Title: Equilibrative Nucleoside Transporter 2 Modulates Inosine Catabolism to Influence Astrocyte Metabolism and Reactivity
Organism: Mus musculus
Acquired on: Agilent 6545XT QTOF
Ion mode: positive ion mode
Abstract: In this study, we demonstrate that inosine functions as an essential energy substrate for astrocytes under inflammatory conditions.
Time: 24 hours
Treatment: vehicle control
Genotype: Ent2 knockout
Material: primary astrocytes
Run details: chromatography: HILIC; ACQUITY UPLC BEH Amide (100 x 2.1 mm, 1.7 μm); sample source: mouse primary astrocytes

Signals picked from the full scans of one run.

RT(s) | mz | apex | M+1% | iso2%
609 | 81.913 | 6.0e2 | - | -
609 | 203.223 | 3.2e2 | - | -
610 | 156.961 | 5.3e2 | - | -
610 | 235.060 | 5.2e2 | - | -
610 | 137.096 | 3.1e2 | - | -
611 | 195.122 | 3.2e2 | - | -
611 | 391.285 | 2.9e2 | - | -
612 | 125.071 | 3.2e2 | - | -
612 | 114.092 | 2.6e2 | - | -
613 | 447.343 | 3.1e2 | - | -
613 | 436.090 | 2.7e2 | - | -
613 | 152.070 | 3.5e2 | - | -
613 | 165.054 | 3.1e2 | - | -
613 | 202.105 | 2.7e2 | - | -
614 | 129.102 | 3.7e2 | - | -
614 | 108.044 | 4.8e2 | - | -
615 | 359.123 | 6.2e2 | - | -
615 | 155.070 | 4.4e2 | - | -
615 | 337.141 | 3.3e2 | - | -
616 | 55.054 | 3.5e2 | - | -
617 | 111.081 | 5.3e2 | - | -
617 | 330.232 | 3.2e2 | - | -
617 | 413.265 | 3.2e2 | - | -
617 | 320.873 | 2.9e2 | - | -
617 | 156.139 | 4.3e2 | - | -
618 | 447.343 | 3.6e2 | - | -
618 | 98.975 | 3.3e2 | - | -
620 | 138.951 | 4.8e2 | - | -
620 | 121.040 | 2.9e2 | - | -
622 | 165.054 | 3.0e2 | - | -
623 | 124.076 | 4.5e2 | - | -
623 | 112.076 | 3.0e2 | - | -
623 | 124.086 | 2.9e2 | - | -
625 | 125.071 | 3.7e2 | - | -
625 | 70.065 | 3.5e2 | - | -
626 | 100.076 | 4.0e2 | - | -
626 | 129.102 | 3.6e2 | - | -
626 | 170.118 | 2.4e2 | - | -
627 | 77.038 | 6.3e2 | - | -
628 | 108.044 | 2.8e2 | - | -
628 | 250.987 | 3.0e2 | - | -
628 | 154.086 | 2.8e2 | - | -
628 | 202.105 | 2.7e2 | - | -
628 | 382.877 | 2.5e2 | - | -
629 | 136.062 | 3.0e2 | - | -
629 | 438.099 | 2.8e2 | - | -
629 | 195.138 | 3.1e2 | - | -
629 | 125.071 | 2.9e2 | - | -
631 | 183.102 | 3.1e2 | - | -
631 | 152.070 | 3.6e2 | - | -
633 | 128.070 | 4.9e2 | - | -
633 | 320.874 | 3.2e2 | - | -
633 | 184.073 | 3.1e2 | - | -
634 | 95.060 | 3.4e2 | - | -
634 | 195.122 | 3.1e2 | - | -
634 | 382.877 | 2.9e2 | - | -
634 | 250.987 | 3.0e2 | - | -
635 | 111.044 | 3.3e2 | - | -
635 | 129.102 | 3.2e2 | - | -
636 | 195.138 | 2.6e2 | - | -
637 | 123.117 | 3.5e2 | - | -
637 | 391.284 | 3.0e2 | - | -
637 | 202.105 | 2.7e2 | - | -
637 | 70.065 | 2.6e2 | - | -
640 | 430.160 | 2.6e2 | - | -
641 | 203.223 | 4.1e2 | - | -
642 | 119.087 | 3.5e2 | - | -
642 | 98.975 | 3.4e2 | - | -
644 | 116.070 | 3.2e2 | - | -
644 | 121.064 | 2.8e2 | - | -
644 | 182.081 | 3.3e2 | - | -
644 | 436.112 | 2.4e2 | - | -
646 | 138.951 | 4.4e2 | - | -
646 | 438.100 | 3.1e2 | - | -
647 | 136.062 | 3.5e2 | - | -
647 | 251.981 | 2.8e2 | - | -
648 | 112.076 | 3.3e2 | - | -
649 | 198.197 | 4.1e2 | - | -
649 | 337.141 | 2.8e2 | - | -
651 | 84.045 | 4.9e2 | - | -
651 | 154.086 | 2.9e2 | - | -
652 | 203.222 | 4.2e2 | - | -
652 | 125.071 | 3.9e2 | - | -
652 | 55.054 | 3.4e2 | - | -
653 | 109.064 | 4.8e2 | - | -
653 | 137.097 | 3.8e2 | - | -
653 | 142.122 | 3.1e2 | - | -
653 | 110.096 | 4.7e2 | - | -
653 | 98.976 | 2.8e2 | - | -
654 | 115.076 | 3.6e2 | - | -
654 | 170.118 | 2.6e2 | - | -
655 | 182.081 | 3.0e2 | - | -
655 | 119.087 | 2.9e2 | - | -
655 | 116.071 | 3.7e2 | - | -
655 | 436.110 | 3.0e2 | - | -
655 | 438.100 | 2.9e2 | - | -
655 | 70.065 | 2.7e2 | - | -
657 | 100.076 | 4.2e2 | - | -
659 | 436.090 | 2.7e2 | - | -
660 | 195.122 | 3.0e2 | - | -
